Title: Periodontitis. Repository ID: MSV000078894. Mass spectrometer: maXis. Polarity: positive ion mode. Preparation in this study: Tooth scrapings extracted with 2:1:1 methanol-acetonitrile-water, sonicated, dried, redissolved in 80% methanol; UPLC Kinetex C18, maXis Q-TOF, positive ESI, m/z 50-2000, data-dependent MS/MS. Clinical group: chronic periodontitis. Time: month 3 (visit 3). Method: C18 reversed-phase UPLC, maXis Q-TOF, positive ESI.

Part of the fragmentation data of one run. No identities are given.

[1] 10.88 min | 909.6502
{"mz_array": [84.9385, 283.0199, 522.6075, 560.3854, 685.2538, 703.6492, 822.7502, 838.6578, 905.6802, 907.5267, 909.6486],
 "intensity_array": [28, 19, 22, 19, 28, 21, 22, 18, 21, 19, 999]}

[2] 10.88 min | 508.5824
{"mz_array": [196.0984, 306.8625, 438.8663, 465.2553, 508.5817],
 "intensity_array": [64, 68, 63, 155, 999]}

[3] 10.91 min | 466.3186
{"mz_array": [116.0543, 129.9859, 214.2579, 242.2814, 300.0556, 423.1598, 463.3164, 463.3822, 464.2422, 464.3031, 466.3169],
 "intensity_array": [478, 407, 126, 585, 200, 165, 126, 155, 178, 123, 999]}

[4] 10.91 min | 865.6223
{"mz_array": [171.0648, 477.3183, 478.3202, 479.3350, 772.6969, 862.5193, 865.6238],
 "intensity_array": [57, 153, 47, 34, 28, 21, 999]}

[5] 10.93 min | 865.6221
{"mz_array": [153.0542, 171.0665, 172.0703, 212.7686, 283.0132, 365.1903, 381.2915, 417.2937, 467.5517, 477.3173, 478.3192, 479.3250, 480.5414, 548.7797, 670.8505, 705.4267, 853.0237, 853.3160, 861.5359, 861.6744, 862.5092, 865.6241],
 "intensity_array": [16, 26, 15, 18, 18, 36, 14, 14, 12, 253, 154, 60, 16, 16, 19, 18, 15, 19, 15, 13, 18, 999]}

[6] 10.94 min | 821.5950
{"mz_array": [226.9548, 278.8992, 552.5447, 689.4878, 757.5925, 821.5918],
 "intensity_array": [37, 48, 36, 42, 38, 999]}

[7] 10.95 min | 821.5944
{"mz_array": [146.9865, 184.0754, 220.0419, 398.8796, 463.3209, 466.5354, 477.3092, 508.5847, 821.5903],
 "intensity_array": [34, 32, 19, 21, 15, 15, 29, 14, 999]}

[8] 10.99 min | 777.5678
{"mz_array": [124.9975, 184.0725, 189.0209, 301.1366, 385.2173, 391.2856, 391.3439, 392.2919, 393.2992, 413.2664, 414.2615, 415.2720, 566.9117, 774.5170, 777.5693],
 "intensity_array": [66, 89, 68, 56, 60, 183, 40, 85, 154, 429, 69, 78, 59, 50, 999]}

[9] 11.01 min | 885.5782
{"mz_array": [171.0067, 301.1403, 400.8408, 413.2649, 414.2704, 415.2730, 429.2266, 494.2136, 494.5645, 495.3003, 495.5676, 496.3032, 497.3034, 498.3148, 885.5701],
 "intensity_array": [11, 34, 11, 355, 125, 25, 12, 10, 63, 999, 24, 393, 51, 18, 108]}

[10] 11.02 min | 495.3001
{"mz_array": [108.0811, 158.9594, 226.9544, 242.2848, 247.9983, 406.6548, 413.2633, 414.2696, 455.1309, 475.2266, 495.3010],
 "intensity_array": [85, 43, 68, 162, 57, 62, 142, 68, 63, 41, 999]}

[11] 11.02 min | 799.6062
{"mz_array": [171.0058, 189.0166, 301.1427, 302.1437, 413.2695, 413.9351, 414.2710, 415.2729],
 "intensity_array": [12, 30, 164, 12, 999, 22, 286, 19]}

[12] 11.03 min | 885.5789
{"mz_array": [171.0066, 189.0168, 226.9497, 301.1461, 302.1439, 358.2695, 362.9273, 413.2667, 414.2705, 415.2732, 416.2741, 494.1001, 494.4789, 494.5663, 495.3010, 495.5671, 496.1666, 496.3054, 496.5708, 497.3079, 498.3102, 498.8924, 513.3058, 723.6664, 881.6587, 885.5840],
 "intensity_array": [14, 19, 19, 30, 17, 10, 11, 321, 106, 24, 10, 13, 15, 129, 999, 64, 17, 307, 19, 60, 19, 12, 11, 12, 11, 54]}

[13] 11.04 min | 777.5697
{"mz_array": [171.0087, 184.0752, 189.0171, 279.1565, 297.3096, 301.1425, 319.1511, 344.9337, 380.2619, 385.2345, 385.2653, 386.2343, 391.2842, 392.2845, 393.2905, 413.2682, 414.2692, 415.2711, 416.6925, 431.2868, 432.2780, 478.3405, 523.3268, 580.4406, 583.8910, 599.4839, 618.7897, 775.5907, 777.5694],
 "intensity_array": [15, 21, 30, 29, 16, 68, 14, 15, 15, 11, 24, 13, 802, 110, 24, 999, 170, 13, 12, 21, 10, 18, 11, 14, 16, 11, 17, 14, 334]}

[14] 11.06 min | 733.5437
{"mz_array": [184.0777, 226.9487, 361.3313, 365.1404, 391.2842, 392.2869, 393.2885, 394.3011, 399.2209, 577.5170, 634.3913, 670.4241, 729.5774, 730.4760, 731.5377, 733.5461],
 "intensity_array": [34, 38, 48, 30, 200, 291, 101, 22, 21, 19, 26, 18, 20, 27, 34, 999]}

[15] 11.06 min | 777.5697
{"mz_array": [171.0073, 184.0784, 189.0184, 190.0201, 279.1591, 280.1588, 301.1434, 302.1645, 346.6945, 371.1884, 391.2839, 392.2873, 393.3014, 394.8092, 413.2192, 413.2686, 413.3757, 413.8848, 414.2709, 415.2755, 442.3028, 443.2611, 443.2904, 556.8973, 775.5320, 777.5724],
 "intensity_array": [21, 12, 26, 15, 50, 11, 78, 16, 13, 13, 780, 132, 21, 10, 13, 999, 13, 11, 131, 29, 13, 16, 13, 14, 14, 116]}

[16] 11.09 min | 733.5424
{"mz_array": [184.0757, 362.9253, 391.2801, 392.2868, 393.2795, 399.2010, 472.8535, 566.5451, 577.5196, 677.4670, 700.4545, 730.4780, 733.5415],
 "intensity_array": [82, 36, 256, 255, 100, 42, 55, 80, 34, 50, 51, 47, 999]}

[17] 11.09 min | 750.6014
{"mz_array": [171.0055, 184.0782, 185.0800, 189.0177, 226.9518, 279.1595, 301.1407, 302.1411, 303.1461, 360.3181, 361.3177, 365.1273, 391.2845, 392.2825, 410.3268, 413.2667, 414.2705, 414.9976, 415.2037, 415.2775, 497.3116, 577.5436, 695.3380, 709.3816, 710.3850, 711.3845, 712.3759, 713.3901, 747.6213, 748.5553, 748.6062],
 "intensity_array": [19, 118, 27, 45, 22, 39, 189, 35, 26, 62, 43, 20, 116, 46, 21, 999, 416, 28, 21, 57, 19, 21, 21, 167, 91, 64, 42, 52, 33, 18, 30]}

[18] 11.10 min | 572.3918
{"mz_array": [69.8931, 175.1172, 202.1186, 203.1288, 220.1307, 248.1262, 266.1413, 267.1370, 288.1193, 317.1672, 322.8659, 362.8484, 400.2465, 401.2410, 422.8105, 460.2577, 462.8177, 480.8250, 512.3715, 570.8707, 572.3927],
 "intensity_array": [82, 96, 249, 135, 130, 170, 126, 96, 77, 90, 106, 64, 228, 64, 57, 53, 76, 57, 90, 69, 999]}

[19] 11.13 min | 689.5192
{"mz_array": [184.0728, 685.4483, 686.4335, 689.5186],
 "intensity_array": [22, 20, 32, 999]}

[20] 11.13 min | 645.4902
{"mz_array": [158.9604, 226.9507, 235.1367, 466.8618, 558.7927, 642.4357, 645.4915],
 "intensity_array": [43, 35, 45, 51, 44, 60, 999]}

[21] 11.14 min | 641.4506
{"mz_array": [286.9273, 296.2688, 344.8561, 390.8456, 391.2748, 477.3197, 526.8171, 572.3879, 573.4122, 594.8220, 605.4455, 639.4109, 641.4527],
 "intensity_array": [292, 338, 323, 530, 384, 661, 384, 822, 484, 361, 530, 353, 999]}

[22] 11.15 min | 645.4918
{"mz_array": [109.0995, 330.8888, 341.3134, 402.8418, 419.2187, 432.8285, 534.8510, 574.4296, 642.4340, 642.9332, 643.2859, 645.4913],
 "intensity_array": [31, 42, 30, 20, 30, 27, 19, 23, 41, 31, 36, 999]}

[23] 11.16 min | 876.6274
{"mz_array": [301.1434, 374.2378, 375.2423, 413.2714, 486.3540, 487.3574, 488.3623, 494.5567, 508.5717, 509.5976, 541.2942, 573.3961, 580.7676, 604.5258, 614.2309, 810.7623],
 "intensity_array": [43, 66, 48, 104, 999, 384, 65, 35, 42, 60, 53, 36, 36, 41, 54, 52]}

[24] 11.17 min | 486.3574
{"mz_array": [107.0548, 129.9927, 156.1325, 197.0435, 203.1193, 222.9096, 244.0938, 262.1014, 263.1103, 341.2461, 342.8871, 359.2452, 374.2367, 375.2275, 376.2258, 483.3511, 486.3565],
 "intensity_array": [35, 37, 28, 33, 26, 18, 18, 50, 34, 24, 18, 20, 136, 50, 17, 18, 999]}

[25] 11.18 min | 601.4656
{"mz_array": [458.7868, 465.2062, 532.2087, 598.3856, 599.3929, 601.4620],
 "intensity_array": [43, 37, 56, 77, 84, 999]}

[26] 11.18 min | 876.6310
{"mz_array": [374.2280, 413.2609, 414.2562, 486.3566, 487.3575, 488.3639, 489.8030, 516.2545, 625.5358, 782.7480, 813.5628, 874.1472],
 "intensity_array": [78, 46, 55, 999, 179, 117, 70, 63, 40, 45, 43, 48]}

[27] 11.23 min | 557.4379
{"mz_array": [158.9651, 240.9203, 262.8977, 280.9234, 284.2974, 288.9234, 309.9110, 330.8900, 376.8991, 398.8812, 444.8705, 488.3149, 554.3710, 554.8676, 555.3640, 555.4304, 555.5149, 555.5637, 557.4376],
 "intensity_array": [56, 75, 51, 56, 58, 44, 49, 54, 96, 47, 97, 60, 87, 40, 47, 66, 43, 39, 999]}

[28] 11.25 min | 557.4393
{"mz_array": [168.9568, 222.9102, 223.1672, 226.9546, 237.1219, 240.9221, 244.8878, 262.9056, 280.9000, 284.2963, 308.9051, 312.8721, 330.8813, 360.8555, 376.8972, 381.3029, 444.8817, 512.8588, 554.8795, 555.3803, 555.8787, 557.4397],
 "intensity_array": [22, 13, 19, 14, 28, 35, 24, 48, 13, 32, 16, 21, 37, 14, 17, 18, 14, 17, 19, 13, 20, 999]}

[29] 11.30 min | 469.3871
{"mz_array": [116.0567, 158.9598, 172.1225, 265.9646, 466.3460, 466.5347, 466.8204, 467.5392, 467.8335, 469.3878],
 "intensity_array": [19, 23, 29, 40, 20, 171, 19, 119, 25, 999]}

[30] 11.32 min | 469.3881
{"mz_array": [116.0546, 129.9884, 172.1157, 242.2801, 300.8807, 354.3718, 378.8465, 403.8203, 408.4332, 466.3051, 466.5347, 466.8409, 467.5391, 469.3860],
 "intensity_array": [20, 8, 35, 15, 9, 8, 10, 12, 11, 11, 104, 13, 69, 999]}

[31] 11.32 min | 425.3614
{"mz_array": [222.9094, 240.9159, 244.8874, 308.9106, 342.8503, 360.8482, 423.1935, 425.3613],
 "intensity_array": [95, 37, 36, 65, 42, 120, 74, 999]}

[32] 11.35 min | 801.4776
{"mz_array": [143.0641, 184.0722, 361.2091, 399.2165, 405.2299, 406.2346, 413.2620, 414.2797, 419.2394, 425.3699, 430.9117, 603.3452, 604.3510, 617.3755, 747.1342, 797.5803, 798.5340, 799.0649, 799.5338, 799.6137, 799.6324, 801.4761],
 "intensity_array": [17, 11, 18, 12, 55, 12, 73, 17, 11, 13, 17, 32, 20, 20, 17, 12, 23, 17, 13, 13, 23, 999]}

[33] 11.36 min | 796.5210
{"mz_array": [181.1191, 184.0773, 198.9771, 226.9464, 390.8608, 405.2370, 413.2660, 419.2421, 603.3497, 617.3778, 699.7544, 725.5425, 727.5505, 793.4863, 793.5311, 794.5215, 794.5695, 796.5126],
 "intensity_array": [397, 245, 299, 367, 215, 338, 186, 593, 304, 294, 294, 338, 250, 353, 304, 328, 260, 999]}

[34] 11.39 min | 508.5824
{"mz_array": [371.1545, 460.8499, 471.1083, 508.5827],
 "intensity_array": [44, 37, 32, 999]}

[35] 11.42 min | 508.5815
{"mz_array": [142.9370, 254.2863, 256.2952, 269.2981, 270.3120, 332.8649, 446.8343, 464.5101, 506.5208, 508.5796],
 "intensity_array": [48, 29, 26, 28, 38, 35, 26, 23, 26, 999]}

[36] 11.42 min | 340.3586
{"mz_array": [184.0434, 338.3394, 340.3568],
 "intensity_array": [66, 143, 999]}

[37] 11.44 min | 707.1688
{"mz_array": [158.9627, 184.0725, 342.1677, 528.8635, 703.5729, 703.9008, 704.5460, 705.5015, 705.5910, 707.1652],
 "intensity_array": [115, 150, 91, 109, 62, 75, 78, 62, 80, 999]}

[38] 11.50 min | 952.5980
{"mz_array": [284.2105, 494.5620, 690.1872, 726.5247, 866.0565, 884.4276, 884.6072, 884.7245, 885.6039, 886.6077, 887.6072, 906.5893, 907.6031, 952.6004],
 "intensity_array": [81, 81, 95, 54, 83, 63, 999, 64, 546, 150, 58, 63, 71, 254]}

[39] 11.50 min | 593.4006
{"mz_array": [137.0629, 142.9368, 150.0673, 167.0688, 168.0698, 177.0564, 185.0757, 195.0716, 213.0732, 305.1798, 339.2869, 343.1774, 421.2425, 460.8570, 494.5655, 533.3838, 577.5225, 591.3829, 591.4902, 593.4028],
 "intensity_array": [80, 112, 125, 92, 53, 64, 66, 107, 253, 85, 59, 85, 62, 118, 62, 144, 75, 306, 60, 999]}

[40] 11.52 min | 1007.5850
{"mz_array": [494.5652, 495.5678, 496.5700, 510.0164, 647.5566, 662.4396, 921.1360, 937.5818, 938.5865, 939.5987, 940.5975, 940.7819, 941.6033, 942.5967, 942.6935, 947.8499, 1003.6747, 1007.5835],
 "intensity_array": [29, 23, 29, 28, 28, 22, 28, 29, 42, 999, 620, 39, 170, 82, 33, 21, 23, 270]}
